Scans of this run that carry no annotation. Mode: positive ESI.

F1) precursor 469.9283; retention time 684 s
High: 129.989; 200.955; 226.956; 265.966 | Mid: 130.992; 132.993; 158.968; 197.978; 198.215; 198.981; 212.002; 229.236; 243.949; 266.960; 269.078; 283.969; 294.947; 310.941; 311.190; 335.186; 405.028; 427.213; 433.256; 443.288; 467.206; 467.511; 467.731; 468.223 | Low: 266.755; 468.273

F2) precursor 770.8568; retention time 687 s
High: 226.953; 294.941; 362.928; 430.916 | Mid: 108.078; 158.966; 179.015; 184.075; 191.096; 227.952; 244.964; 260.098; 264.258; 270.978; 295.948; 378.912; 419.282; 431.932; 432.916; 498.101; 498.895; 498.927; 515.908; 522.588; 545.797; 561.833; 564.535; 566.883; 587.948; 635.929; 644.813; 647.555; 692.820; 710.523; 767.718; 768.586

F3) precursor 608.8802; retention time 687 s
High: 158.963; 200.954; 226.955; 255.237; 265.962; 270.979; 336.938 | Mid: 129.990; 132.986; 180.081; 195.106; 197.982; 201.965; 202.998; 208.899; 209.077; 247.099; 251.120; 252.101; 284.305; 298.914; 301.210; 340.042; 366.907; 375.210; 386.853; 435.895; 444.324; 475.137; 476.883; 484.287; 542.627; 564.838; 576.394; 582.824; 605.434

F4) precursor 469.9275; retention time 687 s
High: 129.989; 130.992; 158.964; 172.117; 175.040; 197.985; 198.986; 200.952; 236.133; 237.137; 262.937; 265.960; 270.981; 293.887; 294.939; 312.874; 326.329; 330.897; 355.255; 402.301; 403.288; 441.279; 446.155; 453.360; 468.269 | Mid: 132.986; 277.139; 326.193; 330.177; 430.881 | Low: 296.904

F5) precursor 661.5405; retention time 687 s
High: 124.928; 130.992; 135.002; 136.116; 150.134; 200.953; 216.925; 226.953; 230.932; 263.202; 265.966; 274.182; 282.318; 283.336; 294.963; 295.014; 300.109; 301.231; 311.296; 311.928; 336.926; 362.919; 420.881; 427.225; 434.890; 539.576; 608.410; 616.680; 626.340; 626.856; 628.423; 661.539 | Mid: 242.931; 394.895; 459.329; 610.872

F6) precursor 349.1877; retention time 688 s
High: 107.969; 259.139; 290.174; 306.121; 309.206; 347.255; 349.185 | Mid: 175.172; 175.839; 193.151; 291.154; 292.933; 334.163

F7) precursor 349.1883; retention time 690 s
High: 207.128; 242.054; 331.183; 349.184 | Mid: 194.081; 232.053; 279.194; 292.160

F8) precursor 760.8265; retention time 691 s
High: 150.129; 158.965; 193.093; 200.950; 216.924; 226.954; 336.930; 352.897; 420.888 | Mid: 132.993; 174.940; 184.075; 185.078; 218.940; 242.932; 256.962; 263.143; 266.970; 281.129; 330.264; 337.924; 354.056; 354.910; 355.923; 362.926; 402.940; 416.905; 422.884; 477.191; 488.885; 497.337; 608.896; 694.870; 713.640; 756.822; 758.421

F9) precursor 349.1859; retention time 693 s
High: 349.190 | Mid: 168.985; 218.126; 277.149; 305.171

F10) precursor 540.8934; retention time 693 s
High: 129.987; 135.004; 158.965; 197.974; 200.953; 226.953 | Mid: 107.969; 132.994; 136.010; 153.153; 198.964; 202.993; 221.972; 227.957; 235.131; 239.968; 252.079; 254.282; 255.293; 257.237; 264.265; 265.962; 269.973; 270.988; 298.910; 310.925; 349.171; 473.404; 476.813; 479.272; 484.265; 520.825; 538.264; 538.398; 538.591; 539.317

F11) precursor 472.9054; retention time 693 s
High: 129.986; 135.005; 158.967; 200.954; 220.906; 470.330; 471.341 | Mid: 132.984; 230.929; 255.118; 255.220; 312.888; 335.263; 365.098; 470.839 | Low: 396.074

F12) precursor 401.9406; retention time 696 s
High: 129.988; 136.112; 150.129; 167.145; 195.145; 197.974; 200.951; 228.914; 233.094; 256.921; 283.259; 283.289; 292.191; 363.935 | Mid: 123.042; 226.949; 227.960; 289.171; 400.320

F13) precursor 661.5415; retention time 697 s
High: 141.957; 226.951; 661.541 | Mid: 119.014; 129.987; 140.956; 149.021; 158.966; 195.095; 197.977; 223.094; 230.926; 239.971; 267.973; 269.300; 283.326; 318.994; 337.168; 352.907; 362.936; 387.130; 387.311; 456.828; 502.878; 524.866; 539.603; 548.810; 551.344; 553.398; 591.505; 616.344; 626.350; 636.843; 637.345; 658.613; 659.504

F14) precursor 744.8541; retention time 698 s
High: 129.985; 135.006; 158.963; 184.076; 200.955; 226.952; 242.934; 265.964; 268.941; 270.975; 294.947; 336.928; 356.904; 362.935; 363.933; 404.918; 430.920; 472.913; 673.424 | Mid: 227.956; 244.898; 266.973; 284.862; 333.948; 337.931; 352.900; 362.881; 381.327; 401.939; 474.942; 493.864; 582.872; 592.827; 693.832; 713.821; 716.823

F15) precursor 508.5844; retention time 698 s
High: 508.586 | Mid: 130.017; 135.004; 136.119; 151.135; 158.967; 172.044; 174.959; 182.969; 191.074; 207.096; 221.116; 223.094; 242.286; 243.185; 243.288; 246.896; 270.318; 272.967; 285.292; 301.210; 312.881; 322.312; 371.170; 371.215; 372.175; 380.891; 382.243; 430.844; 431.853; 435.213; 438.250; 441.362; 454.271; 487.357; 505.282

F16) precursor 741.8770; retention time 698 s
High: 200.122; 200.955; 201.956; 211.094; 226.952; 243.949; 265.965; 333.952; 336.928; 362.940; 381.297; 404.919; 472.908 | Mid: 189.865; 197.978; 270.981; 382.292; 405.361; 415.245; 430.920; 431.915; 435.907; 437.188; 448.242; 449.098; 473.906; 511.889; 540.887; 580.784; 633.297; 640.852; 647.915; 670.906; 675.529; 683.501; 738.511

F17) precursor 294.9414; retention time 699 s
High: 148.119; 158.966; 174.130; 177.079; 213.105; 233.112; 266.132 | Mid: 223.032; 254.052

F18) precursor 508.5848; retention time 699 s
High: 508.587 | Mid: 90.979; 129.989; 158.965; 230.926; 236.130; 241.921; 242.284; 243.940; 251.129; 256.060; 269.947; 270.317; 293.182; 298.928; 303.144; 317.219; 325.216; 371.173; 372.146; 402.888; 420.881; 432.449; 441.288; 454.504; 474.816; 500.093; 506.573 | Low: 141.053; 165.057; 248.942; 302.950; 370.878; 372.172; 492.520

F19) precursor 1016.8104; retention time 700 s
High: 135.004; 226.955; 265.960; 294.947; 336.932; 362.930; 363.966; 381.302; 430.917; 431.911; 469.920; 472.909; 537.909; 540.888; 556.901; 567.930; 608.879; 610.927; 611.915; 635.894; 673.879; 673.977; 676.865; 678.884; 702.857; 723.836; 742.871; 744.875; 781.549; 870.776; 893.242; 938.714; 990.738 | Mid: 228.989; 270.972; 847.264

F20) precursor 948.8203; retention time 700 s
High: 226.955; 265.960; 404.918; 472.917; 540.895; 608.887 | Mid: 129.989; 158.967; 200.954; 227.960; 323.191; 336.928; 338.972; 354.888; 430.914; 430.923; 461.147; 469.940; 470.934; 473.913; 474.948; 498.895; 509.936; 537.905; 541.927; 542.944; 542.956; 586.578; 610.922; 617.125; 642.148; 773.818; 782.840; 809.842; 835.361; 909.788

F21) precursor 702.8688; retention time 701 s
High: 158.967; 226.954 | Mid: 193.087; 294.941; 298.928; 362.930; 363.922; 430.916; 437.192 | Low: 135.002; 150.983; 200.952; 216.922; 225.993; 227.962; 265.958; 275.161; 297.000; 323.181; 333.208; 390.293; 455.116; 507.136; 564.488; 570.851; 597.556; 670.442; 682.773; 699.518; 701.311

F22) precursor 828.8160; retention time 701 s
High: 129.992; 150.134; 164.138; 166.105; 177.087; 226.953; 242.937; 265.969; 270.979; 312.044; 352.904; 354.888; 363.928; 364.931; 420.891; 422.888; 430.918; 488.878; 490.874; 490.921; 532.976; 556.864; 558.922; 576.834; 638.833; 647.570 | Mid: 186.084; 228.956; 284.963; 353.929; 416.264; 447.265; 467.873; 490.834; 566.906; 580.842

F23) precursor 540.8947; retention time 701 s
High: 200.953 | Mid: 129.987; 130.992; 132.981; 135.007; 156.929; 158.963; 179.103; 201.953; 202.959; 202.991; 221.976; 226.957; 227.951; 254.281; 255.290; 258.266; 265.965; 269.134; 270.955; 282.325; 293.144; 300.934; 356.983; 370.893; 374.078; 448.849; 464.530; 497.288; 506.858; 507.297; 538.301; 538.435; 538.602; 539.299; 539.340

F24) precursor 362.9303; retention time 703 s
High: 158.966; 226.952; 232.056 | Mid: 90.980; 91.034; 161.055; 230.063; 271.998; 289.157; 347.192; 360.334; 361.165; 361.230; 361.271; 361.339

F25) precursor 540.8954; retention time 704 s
High: 90.985; 132.988; 135.001; 190.060; 200.905; 200.953; 201.956; 254.288; 265.964; 366.205; 413.143; 437.259; 537.571; 538.301; 539.312 | Mid: 144.080; 158.971; 184.978; 197.980; 198.961; 207.134; 226.952; 231.105; 243.946; 255.297; 282.318; 314.333; 353.177; 366.910; 403.316; 413.264; 471.349; 482.536; 493.555; 494.589; 498.843

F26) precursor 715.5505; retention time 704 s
High: 132.984; 158.964; 226.953; 239.967; 242.928; 292.953; 328.905; 343.136; 362.942; 372.968; 376.943; 477.874; 523.795; 524.843; 575.850; 647.563; 648.557; 649.559; 674.783; 712.991 | Mid: 159.973; 200.955; 227.957; 268.951; 301.213; 310.918; 362.935; 404.928; 417.243; 420.938; 544.561; 623.807; 632.621; 646.608; 701.786; 713.523

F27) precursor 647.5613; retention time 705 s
High: 239.964; 647.558 | Mid: 135.005; 151.128; 158.963; 200.955; 203.106; 225.073; 237.009; 242.931; 242.962; 248.095; 256.293; 276.944; 282.317; 283.329; 284.295; 307.253; 310.927; 315.223; 317.106; 341.304; 348.913; 366.910; 443.947; 447.084; 466.866; 506.853; 512.208; 521.188; 534.838; 553.927; 616.793; 644.495; 645.440; 645.518

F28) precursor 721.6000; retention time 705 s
High: 135.004; 184.078; 200.962; 226.952; 243.938; 244.983; 688.448; 721.593 | Mid: 130.992; 158.961; 205.142; 216.925; 227.954; 229.963; 242.921; 249.919; 265.963; 270.983; 311.932; 312.051; 336.924; 350.109; 362.937; 369.159; 385.179; 430.939; 465.203; 469.941; 542.956; 563.873; 625.001; 676.004; 685.404; 685.446; 686.955; 719.489

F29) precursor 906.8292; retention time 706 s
High: 158.965; 226.952; 294.938; 362.927; 430.918; 498.903; 566.889; 634.890 | Mid: 135.002; 200.945; 227.962; 277.182; 278.111; 283.118; 285.138; 313.184; 344.021; 362.809; 363.926; 369.067; 430.993; 431.924; 432.954; 445.987; 499.913; 500.917; 526.390; 567.895; 572.145; 602.836; 619.542; 620.534; 750.768; 768.596; 849.983; 903.711

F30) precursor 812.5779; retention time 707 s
High: 150.128; 200.953; 226.956; 472.903 | Mid: 135.103; 150.073; 151.132; 158.963; 174.935; 184.091; 191.052; 228.956; 265.967; 270.978; 294.939; 333.196; 333.948; 336.929; 362.928; 375.939; 401.942; 404.924; 425.224; 430.911; 432.925; 446.895; 451.180; 498.927; 537.890; 540.898; 573.164; 650.856; 675.419; 740.930; 809.802; 810.573

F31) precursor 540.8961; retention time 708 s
High: 135.004; 197.979; 200.954; 226.956; 282.320 | Mid: 129.991; 137.058; 150.126; 158.018; 158.966; 199.987; 201.965; 202.961; 220.108; 230.920; 235.131; 254.276; 255.284; 265.976; 267.068; 268.918; 270.991; 282.271; 295.151; 325.374; 395.457; 449.242; 470.278; 483.529; 492.548; 492.575; 493.566; 496.485; 537.576; 538.338; 538.590

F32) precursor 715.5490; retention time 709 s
High: 647.559; 648.568 | Mid: 158.963; 200.952; 218.917; 226.954; 227.960; 239.198; 242.936; 243.949; 265.963; 268.941; 307.958; 310.001; 329.252; 378.910; 379.215; 379.796; 381.341; 398.871; 449.913; 463.874; 466.849; 516.826; 592.686; 595.820; 619.535; 625.817; 646.305; 649.362; 649.567; 652.218; 668.851; 686.783; 710.804; 712.425

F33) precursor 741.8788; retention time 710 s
High: 158.966; 200.956; 226.952; 265.964; 336.932; 401.933; 404.906; 472.919 | Mid: 135.014; 150.124; 184.083; 229.146; 251.116; 269.954; 311.939; 331.013; 333.952; 335.252; 362.922; 367.902; 381.299; 404.932; 437.200; 466.239; 498.914; 540.889; 583.896; 587.846; 591.297; 614.542; 677.479; 692.778; 709.732; 710.178; 738.527; 738.792

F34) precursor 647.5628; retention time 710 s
High: 647.561 | Mid: 123.940; 137.061; 150.126; 158.963; 192.112; 200.952; 226.951; 239.965; 240.132; 242.931; 242.962; 254.289; 265.958; 270.143; 280.909; 282.318; 317.928; 336.941; 341.308; 341.329; 342.321; 367.120; 378.846; 398.877; 400.893; 438.912; 448.386; 473.919; 488.329; 493.567; 539.585; 582.368; 582.840; 645.298; 645.490

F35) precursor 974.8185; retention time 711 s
High: 226.952; 242.931; 294.947; 362.933; 430.915; 566.891; 619.522; 634.888; 647.562; 702.859 | Mid: 216.928; 227.963; 295.952; 352.907; 363.924; 381.292; 431.917; 432.929; 498.909; 504.862; 508.602; 523.298; 568.894; 617.852; 620.563; 660.827; 703.907; 756.800; 767.183; 770.870; 774.865; 827.253; 837.572; 861.803; 946.872; 970.862

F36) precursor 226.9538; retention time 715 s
High: 128.143; 160.102; 168.080; 169.093; 170.065; 181.079; 182.087; 184.110; 195.089; 197.110; 209.112; 210.123

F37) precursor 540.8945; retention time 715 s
High: 197.975; 200.955 | Mid: 107.969; 134.019; 158.967; 165.052; 174.937; 182.087; 198.986; 221.966; 226.956; 254.290; 265.969; 268.305; 282.315; 283.326; 289.113; 301.248; 303.126; 305.021; 319.225; 334.909; 338.920; 371.219; 403.168; 403.208; 413.827; 484.256; 484.541; 494.532; 498.132; 501.411; 538.328; 538.594; 538.826; 539.238

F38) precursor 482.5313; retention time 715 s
High: 482.531 | Mid: 116.053; 123.044; 128.953; 129.987; 142.950; 145.964; 148.005; 158.964; 164.940; 166.064; 198.995; 200.951; 223.094; 230.250; 230.935; 243.046; 254.282; 258.278; 258.301; 260.297; 292.174; 298.921; 299.000; 323.145; 330.882; 353.188; 371.116; 399.281; 425.199; 425.261; 464.520; 465.512; 465.779; 479.250; 479.969

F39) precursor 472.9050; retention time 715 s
High: 129.991; 135.005; 158.970; 172.122; 173.118; 191.063; 200.953; 202.998; 226.955; 228.029; 237.107; 242.940; 244.895; 277.149; 283.118; 293.134; 307.170; 333.203; 337.120; 340.160; 367.273; 397.200; 417.365; 430.382; 471.314 | Mid: 266.983; 268.031; 361.180; 391.284; 471.371

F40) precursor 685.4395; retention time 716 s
High: 619.528; 620.530; 685.438 | Mid: 151.130; 158.970; 226.958; 242.931; 258.986; 276.166; 298.931; 306.985; 336.930; 339.144; 343.280; 344.124; 346.966; 362.922; 366.910; 388.188; 430.924; 436.851; 459.887; 482.160; 482.214; 546.858; 551.260; 583.310; 621.527; 626.350; 628.828; 642.531; 648.878; 680.970; 682.549; 683.437; 683.626

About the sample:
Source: Homo sapiens
MS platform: maXis
Preparation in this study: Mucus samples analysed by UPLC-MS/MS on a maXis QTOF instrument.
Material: sinus mucus
Project: CF sinusitis samples
Tags: cystic fibrosis, sinusitis, sputum
